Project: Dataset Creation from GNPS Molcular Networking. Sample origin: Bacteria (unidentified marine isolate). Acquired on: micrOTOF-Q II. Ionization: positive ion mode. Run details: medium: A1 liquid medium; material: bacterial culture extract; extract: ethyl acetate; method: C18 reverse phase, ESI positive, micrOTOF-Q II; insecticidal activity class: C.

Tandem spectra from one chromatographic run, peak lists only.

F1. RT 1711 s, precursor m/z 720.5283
299.254:54 332.261:82 335.249:88 443.295:53 478.380:70 551.496:67 569.401:176 570.408:75 579.536:55 703.501:274 704.499:131 717.466:221 718.473:331 720.523:999

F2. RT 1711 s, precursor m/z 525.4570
95.080:164 109.101:118 133.088:62 268.220:158 270.240:430 271.233:114 286.241:358 327.198:999 328.213:190 508.450:97 509.395:109 522.553:63 523.402:149 523.587:102

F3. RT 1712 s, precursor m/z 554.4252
133.097:162 255.230:999 256.234:153 285.244:120 296.250:107 299.257:220 301.139:207 417.310:108 520.487:106 537.385:221 538.408:210 551.436:781 551.628:106 552.431:627

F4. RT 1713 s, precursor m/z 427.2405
226.820:129 267.106:113 287.062:111 294.164:153 301.141:332 315.116:482 356.140:119 365.193:198 374.164:119 389.319:177 391.189:119 397.153:145 424.300:127 425.301:999

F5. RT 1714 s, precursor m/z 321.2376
117.063:556 119.097:405 127.943:462 133.096:368 249.136:339 259.257:349 270.194:386 271.234:254 273.150:415 276.127:283 278.244:462 285.213:264 288.193:999 319.193:566

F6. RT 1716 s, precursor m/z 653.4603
107.078:601 285.263:573 355.255:734 381.287:999 423.202:678 441.277:713 451.343:747 459.282:734 515.257:936 522.417:545 537.488:845 635.445:531 651.408:699 651.510:699

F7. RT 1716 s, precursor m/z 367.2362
109.015:18 110.055:15 110.096:14 116.047:20 158.964:13 174.127:17 296.217:18 309.112:14 324.328:12 331.145:12 336.222:16 365.125:28 365.261:15 367.237:999

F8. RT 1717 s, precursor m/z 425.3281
281.140:40 365.187:54 393.198:77 408.209:199 409.219:168 423.305:999

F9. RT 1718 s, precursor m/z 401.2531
339.185:97 353.196:122 354.205:146 355.190:387 356.188:347 369.216:133 371.210:999 372.211:229 384.220:81 385.228:305 386.235:153 387.239:221 399.274:75 401.257:866

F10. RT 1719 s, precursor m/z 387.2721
341.199:64 342.210:54 353.202:100 354.206:117 355.216:248 356.223:127 357.229:143 358.229:68 369.229:351 370.237:181 371.238:210 372.251:62 385.262:678 387.277:999

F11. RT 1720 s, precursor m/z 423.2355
95.079:66 109.093:105 232.162:66 321.139:66 359.184:76 393.196:281 394.190:255 403.278:89 407.339:84 408.210:999 409.228:116 421.060:82 421.248:93 421.351:120

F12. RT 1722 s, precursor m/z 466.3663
105.061:54 133.085:80 255.232:999 256.230:174 257.223:63 276.079:49 276.192:46 359.266:49 408.206:54 423.241:88 424.252:46 451.357:44 464.217:48 464.389:111

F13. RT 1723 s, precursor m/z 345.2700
103.050:105 104.997:59 105.069:999 109.062:62 131.077:54 133.088:50 283.249:49 286.131:52 294.175:54 311.098:50 314.303:54 325.280:48 326.124:52 328.245:62

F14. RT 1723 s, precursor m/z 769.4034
270.027:47 382.296:47 387.241:47 392.302:51 411.364:41 495.315:43 577.524:41 578.516:43 579.543:48 633.433:999 634.426:501 635.427:103 636.449:46 767.499:94

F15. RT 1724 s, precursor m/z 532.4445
278.242:999 279.247:176 289.255:71 291.224:99 311.186:78 317.257:89 319.267:67 335.263:68 469.406:87 497.411:161 498.403:65 515.413:147 516.424:61 530.402:134

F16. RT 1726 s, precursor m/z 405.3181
133.085:520 152.065:616 233.921:766 251.095:520 255.225:999 262.098:589 274.111:589 276.172:575 325.253:520 355.220:876 360.224:520 367.233:794 387.173:575 403.271:821

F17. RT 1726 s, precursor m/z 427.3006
120.075:29 284.903:25 293.225:33 299.169:32 307.215:33 329.333:29 365.191:62 380.191:26 384.198:28 391.345:32 409.320:30 414.230:26 425.297:134 427.299:999

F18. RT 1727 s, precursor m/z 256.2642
88.068:11 95.084:11 100.070:9 102.088:112 103.096:6 109.098:5 111.080:6 114.089:6 116.105:39 130.121:5 256.263:999

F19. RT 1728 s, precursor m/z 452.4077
95.080:292 107.090:216 120.042:327 123.079:198 133.090:190 256.288:178 273.201:178 294.229:266 295.245:236 300.252:178 433.311:247 450.301:422 450.401:999 452.406:680

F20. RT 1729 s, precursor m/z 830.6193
133.078:95 157.123:151 158.118:121 309.271:95 487.219:102 502.385:97 577.502:109 579.628:109 596.434:118 618.596:90 796.580:114 813.577:102 814.580:227 830.613:999

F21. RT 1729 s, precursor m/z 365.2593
92.051:62 93.066:61 115.087:43 264.177:71 283.260:71 290.119:64 295.215:53 307.182:49 330.817:57 347.278:36 350.178:57 363.267:36 363.731:28 365.262:999

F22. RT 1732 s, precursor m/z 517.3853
256.262:27 257.258:23 258.290:30 262.179:24 271.073:26 279.193:139 288.089:72 344.065:22 386.121:23 474.229:22 503.358:24 515.236:28 515.396:21 517.380:999

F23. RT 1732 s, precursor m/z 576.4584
101.060:35 133.095:20 291.207:26 307.249:50 308.272:38 315.235:22 321.266:27 322.250:51 373.219:22 476.357:20 557.400:37 559.397:34 574.443:51 576.456:999

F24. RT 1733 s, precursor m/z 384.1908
91.049:516 105.069:539 107.075:539 109.098:999 127.109:617 154.075:730 240.891:550 272.082:797 308.279:595 313.282:516 319.031:573 326.271:640 328.285:595 382.286:887

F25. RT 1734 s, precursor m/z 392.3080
120.076:19 251.048:13 262.216:10 266.108:8 290.243:159 291.245:48 311.059:9 323.227:8 335.135:8 345.249:7 373.257:8 377.376:9 390.326:15 392.310:999

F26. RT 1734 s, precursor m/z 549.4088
117.088:24 278.239:37 291.220:29 292.215:30 293.221:32 294.225:37 295.210:23 349.251:23 407.299:25 413.247:25 518.243:45 546.423:96 547.434:424 549.410:999

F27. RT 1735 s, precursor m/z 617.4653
102.089:131 256.260:999 257.267:249 357.055:57 358.064:36 359.065:44 360.079:33 365.266:217 392.294:31 615.430:147

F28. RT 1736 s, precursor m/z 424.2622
103.056:30 105.067:999 106.069:83 301.157:44 329.188:78 330.197:36

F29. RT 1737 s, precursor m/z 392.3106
110.062:8 120.077:15 214.980:7 269.189:11 271.168:8 276.229:8 290.243:120 291.244:13 294.094:7 357.065:9 365.212:8 374.202:8 390.263:21 392.310:999

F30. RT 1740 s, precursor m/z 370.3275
95.085:133 96.083:44 101.054:49 107.086:74 109.105:48 114.112:45 117.091:43 121.096:41 268.260:999 269.268:237 286.275:213 287.270:40 368.422:688 370.323:83

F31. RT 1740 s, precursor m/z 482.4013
105.067:453 133.086:217 255.049:84 271.264:156 283.171:792 284.181:251 315.285:204 327.956:68 422.349:143 462.315:70 465.379:999 466.127:624 466.377:402 480.527:183

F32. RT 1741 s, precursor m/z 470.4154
101.063:191 129.062:123 268.045:107 271.314:127 299.252:999 417.362:207 418.363:111 435.250:121 435.382:247 436.390:171 452.404:398 453.418:133 467.528:585 468.501:382

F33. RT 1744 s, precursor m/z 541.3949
95.085:325 270.035:337 272.213:855 291.206:320 292.055:354 305.243:245 426.110:397 509.415:345 522.451:617 523.455:288 527.395:697 538.588:999 539.381:275 539.591:655

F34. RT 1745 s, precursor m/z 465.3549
105.068:58 107.072:24 188.140:25 270.027:35 271.314:24 381.307:25 385.357:25 395.218:41 403.201:25 428.402:37 430.381:32 458.130:28 463.314:150 465.353:999

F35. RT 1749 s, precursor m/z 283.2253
104.143:19 111.149:35 115.059:82 132.075:79 141.143:30 283.221:999

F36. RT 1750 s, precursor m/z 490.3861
95.082:21 104.046:12 107.083:9 120.043:12 132.034:9 146.062:13 148.034:25 289.189:10 299.259:16 446.285:9 447.305:9 455.343:11 488.288:13 490.386:999

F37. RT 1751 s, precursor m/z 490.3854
120.038:9 146.055:8 148.040:8 176.031:8 279.193:7 299.256:11 301.183:7 357.146:7 443.333:7 446.290:20 447.339:8 471.410:12 488.349:15 490.384:999

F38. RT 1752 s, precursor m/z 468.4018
95.080:120 101.067:105 109.099:396 111.095:52 240.224:74 258.237:54 283.191:64 299.263:145 422.394:53 451.345:127 452.366:62 466.361:345 466.534:999 466.679:115

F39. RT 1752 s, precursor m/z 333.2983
95.067:500 105.070:444 107.080:999 135.127:814 255.229:555 278.134:370 315.076:684 331.195:629

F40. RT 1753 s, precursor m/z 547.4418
117.086:50 133.104:20 261.181:20 271.220:33 291.245:25 298.340:20 337.226:20 349.253:33 425.316:24 465.330:22 509.413:23 512.434:28 545.452:71 547.438:999

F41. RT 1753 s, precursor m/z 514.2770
105.069:245 135.116:132 327.189:144 331.202:125 345.229:139 349.237:130 357.161:123 358.310:130 379.290:529 380.289:201 392.302:120 495.406:115 512.455:189 514.275:999

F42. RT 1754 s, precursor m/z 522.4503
95.082:223 133.086:229 269.215:202 270.071:737 285.252:232 288.087:999 289.076:254 312.108:262 330.131:425 385.171:265 471.408:215 490.430:226 520.177:530 520.402:508

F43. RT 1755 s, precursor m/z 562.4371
289.192:16 308.222:14 312.314:14 424.310:16 425.298:14 427.237:19 525.437:13 527.445:17 532.368:15 543.472:18 559.502:47 560.457:73 560.622:21 562.439:999

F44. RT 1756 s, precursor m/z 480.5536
95.077:142 106.072:136 108.065:147 133.081:196 283.173:999 294.244:133 337.229:191 338.274:191 423.301:193 445.327:152 460.321:158 465.385:158 478.104:136 478.370:452

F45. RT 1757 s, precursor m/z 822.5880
301.189:183 314.730:235 320.864:187 379.284:215 423.303:999 424.316:638 437.293:305 453.239:207 457.411:187 461.093:199 463.152:280 552.494:244 615.557:187 822.584:613

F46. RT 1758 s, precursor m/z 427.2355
105.064:189 119.084:172 214.191:169 281.169:215 293.202:344 301.143:503 315.123:162 342.170:265 365.188:271 366.195:172 385.177:169 411.333:182 425.220:999 425.324:857

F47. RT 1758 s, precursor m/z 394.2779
95.082:44 116.051:30 269.194:45 310.181:35 353.159:32 377.326:102 392.314:999

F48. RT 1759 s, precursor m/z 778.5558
107.081:135 271.202:146 367.249:138 379.285:178 393.315:185 423.307:193 540.348:138 569.404:138 605.545:183 606.560:148 761.531:241 762.533:225 765.468:172 778.554:999

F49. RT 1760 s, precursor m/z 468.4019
95.079:406 97.091:131 100.075:142 107.085:384 109.100:396 111.074:124 114.088:232 268.264:934 283.171:205 331.224:118 465.361:143 466.352:999 466.527:634 468.405:345

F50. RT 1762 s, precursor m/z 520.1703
270.074:452 288.085:999 289.086:168 300.088:170 330.128:143 344.061:178 383.250:82 386.118:101 404.130:207 446.180:105 503.309:89 518.387:129 518.578:68 520.173:773

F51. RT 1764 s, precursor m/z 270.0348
91.053:944 97.025:241 105.094:352 111.074:287 130.066:157 143.106:453 152.020:999 253.211:472 255.770:185

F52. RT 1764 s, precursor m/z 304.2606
68.991:418 105.065:540 109.093:999 171.096:500 204.137:783 264.220:391 302.196:567

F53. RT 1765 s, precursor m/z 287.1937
101.075:176 113.095:230 119.070:45 139.123:181 248.195:176 268.182:45 269.185:104 270.273:208 285.066:267 285.333:999

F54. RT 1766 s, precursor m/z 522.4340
145.124:834 270.078:730 288.081:999 300.087:140 330.126:221 344.073:198 404.128:171 446.180:181 479.328:140 481.348:160 482.365:135 519.398:204 520.178:861 520.409:202

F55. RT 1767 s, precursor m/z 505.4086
107.071:288 301.161:387 381.217:822 407.408:241 441.281:250 443.431:280 444.392:254 463.306:288 465.328:947 467.324:327 469.148:224 469.380:288 488.326:319 503.359:999

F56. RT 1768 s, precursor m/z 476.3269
118.064:114 119.076:69 132.079:149 134.098:65 297.250:170 313.271:232 334.232:94 351.238:999 352.250:204 385.225:92 433.340:144 441.324:116 459.302:72 474.399:98

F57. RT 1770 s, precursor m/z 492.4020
101.066:16 453.364:82 454.372:24 490.385:367 492.401:999

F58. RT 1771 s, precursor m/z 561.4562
95.083:24 283.219:29 307.262:19 395.243:25 399.191:21 437.191:25 492.393:34 523.234:20 544.178:37 558.383:26 559.370:61 559.480:53 559.623:25 561.450:999

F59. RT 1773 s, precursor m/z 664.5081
105.067:101 273.179:77 300.204:57 337.252:149 355.261:999 356.259:301 373.283:159 374.269:104 393.236:62 453.357:56 611.469:281 612.471:185 661.516:57 662.441:101

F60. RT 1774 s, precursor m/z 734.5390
291.224:153 292.229:77 370.360:65 399.220:76 423.286:91 525.373:213 577.496:79 583.435:113 691.445:63 717.530:90 731.447:97 732.534:428 732.812:129 734.536:999

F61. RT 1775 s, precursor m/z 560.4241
95.082:46 105.074:47 283.221:46 351.263:51 367.200:47 423.309:68 492.394:127 528.335:78 542.368:46 557.454:65 558.168:49 558.375:307 558.568:61 560.423:999

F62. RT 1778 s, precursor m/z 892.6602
107.961:422 285.087:333 335.224:341 395.308:341 418.265:374 425.316:349 471.363:333 487.334:439 492.393:999 496.303:398 515.238:341 550.411:341 739.503:374 814.657:374

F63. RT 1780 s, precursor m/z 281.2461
107.086:903 149.019:634 149.093:864 155.095:461 204.064:884 269.128:941 278.999:211 279.109:346 279.215:999

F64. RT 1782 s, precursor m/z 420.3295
101.057:403 109.097:91 129.091:61 171.139:999 277.214:71 295.229:149 302.097:86 341.199:224 342.207:85 365.308:75 371.244:682 372.248:315 387.265:63 420.325:86

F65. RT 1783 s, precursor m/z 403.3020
93.059:407 270.063:460 278.211:787 284.711:389 295.222:716 296.233:999 327.227:424 355.210:398 356.227:442 357.209:486 365.313:681 386.274:610 387.223:707 401.261:742

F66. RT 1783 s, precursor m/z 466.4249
103.034:252 144.080:258 147.051:252 171.138:241 283.182:999 299.260:445 321.224:280 359.260:252 371.215:543 385.179:401 386.233:395 451.249:269 451.357:357 464.402:445

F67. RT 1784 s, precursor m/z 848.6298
301.275:298 315.192:347 356.041:312 409.203:298 423.179:354 424.132:298 424.314:510 518.293:298 519.330:319 521.163:347 573.368:418 832.594:999 833.595:687 835.569:319

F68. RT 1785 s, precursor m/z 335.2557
105.061:599 108.074:739 130.034:839 158.964:859 278.183:639 279.177:540 281.247:699 288.249:799 290.126:999 293.209:819 301.110:939 317.219:779 333.217:819 333.313:420

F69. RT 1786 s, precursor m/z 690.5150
291.232:87 299.257:105 355.212:208 481.354:210 482.345:102 539.385:212 551.500:132 553.384:423 554.390:121 555.381:108 673.472:212 674.518:73 688.519:90 690.513:999

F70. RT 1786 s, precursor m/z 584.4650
270.028:53 270.280:55 278.228:48 283.172:135 315.169:58 355.215:86 371.223:999 372.228:378 373.237:73 413.186:66 549.459:52 567.431:62 582.608:64 584.459:262

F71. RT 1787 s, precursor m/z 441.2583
303.272:253 308.236:205 324.080:999 325.102:205 327.022:229 334.226:220 346.148:225 348.250:196 357.152:913 359.123:282 369.178:205 385.231:220 399.181:315 439.272:650

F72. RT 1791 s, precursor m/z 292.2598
102.076:333 113.944:436 126.090:282 263.166:999 275.248:769 290.192:436

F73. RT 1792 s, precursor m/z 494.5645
270.314:38 283.175:47 298.343:19 492.400:609 494.564:999

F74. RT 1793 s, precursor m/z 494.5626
270.311:30 271.313:11 283.173:34 492.400:358 494.563:999

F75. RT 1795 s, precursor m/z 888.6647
115.072:598 262.704:834 298.227:463 307.216:474 397.143:453 404.294:494 492.396:773 492.508:474 506.409:494 513.330:494 554.364:453 631.424:608 648.419:999 715.370:608

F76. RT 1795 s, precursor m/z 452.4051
273.026:110 301.278:37 314.054:36 319.225:33 396.299:43 413.185:999 414.179:95 435.357:86 450.381:53

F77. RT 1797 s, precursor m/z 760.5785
133.085:21 265.157:28 285.275:26 329.306:33 357.133:21 488.353:22 493.110:28 531.396:23 547.350:28 743.556:216 744.545:93 745.553:29 758.226:21 760.573:999

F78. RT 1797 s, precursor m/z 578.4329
104.993:119 117.089:170 273.183:133 291.207:214 292.209:130 345.206:131 407.281:126 425.307:127 523.384:127 531.421:193 532.410:235 575.392:138 576.458:999 578.440:421

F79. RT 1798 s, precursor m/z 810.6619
115.075:287 117.088:278 289.236:999 290.245:447 291.205:295 361.290:303 367.253:282 423.319:826 433.355:557 553.381:480 554.386:539 577.442:257 793.635:578 794.624:333

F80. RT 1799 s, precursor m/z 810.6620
133.087:219 145.122:777 270.027:283 289.239:588 331.245:234 349.241:279 361.288:517 423.303:999 429.393:230 433.359:513 434.354:234 506.408:358 794.631:663 795.622:279

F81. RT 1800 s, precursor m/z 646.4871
291.224:297 311.181:781 312.187:200 331.261:185 355.212:252 369.232:147 379.278:421 437.335:198 495.371:207 629.468:416 630.456:283 631.442:153 644.475:131 646.479:999

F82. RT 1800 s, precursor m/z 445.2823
353.167:220 365.194:169 366.201:139 367.187:257 368.189:446 369.190:124 383.227:194 413.251:195 415.240:999 416.241:376 429.254:218 430.257:205 443.304:213 445.284:379

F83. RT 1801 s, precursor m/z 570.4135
269.246:548 270.274:339 284.254:325 292.216:622 358.147:311 371.230:999 372.232:367 387.326:381 429.296:311 539.304:348 553.423:465 558.371:413 568.279:307 568.461:571

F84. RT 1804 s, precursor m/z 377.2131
100.070:223 103.055:228 105.067:999 107.047:282 122.054:208 156.138:529 156.198:218 275.194:223 277.143:203 291.203:223 305.138:237 335.249:232 343.312:203 375.224:223

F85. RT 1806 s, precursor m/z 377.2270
105.066:597 107.081:207 116.052:101 156.139:999 157.145:91 259.155:105 282.250:101 305.157:89 324.258:105 329.178:118 340.281:91 362.279:101 375.235:150 377.232:346

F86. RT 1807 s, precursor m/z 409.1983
90.056:76 95.046:147 156.144:82 251.047:193 270.032:250 277.302:83 279.161:76 294.256:99 295.092:83 307.201:76 313.263:87 369.235:82 406.323:124 407.329:999

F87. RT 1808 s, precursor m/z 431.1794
105.077:38 294.230:20 295.231:45 297.222:21 334.107:20 356.178:31 365.289:27 367.247:47 397.328:22 415.229:79 416.120:20 416.259:29 429.272:79 431.181:999

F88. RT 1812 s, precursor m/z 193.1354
90.043:467 91.053:640 93.058:739 98.054:423 107.067:445 115.056:489 116.053:271 117.074:489 118.056:999 141.057:521 144.079:271

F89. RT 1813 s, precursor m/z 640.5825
101.064:17 107.078:23 255.227:19 283.263:422 284.269:102 285.266:18 301.266:19 309.279:27 311.288:43 506.406:38 623.486:17 625.493:18 638.347:23 640.581:999

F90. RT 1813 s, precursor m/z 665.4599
270.712:42 281.227:45 283.255:228 284.262:95 309.278:999 310.278:303 311.274:76 335.251:71 355.253:51 397.229:64 397.369:58 408.188:47 631.435:43 663.427:54

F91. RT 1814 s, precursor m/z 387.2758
99.072:131 107.085:249 109.096:131 110.103:134 265.140:128 305.010:149 310.245:143 313.187:140 324.257:128 327.191:149 343.209:131 371.237:688 385.255:716 387.275:999
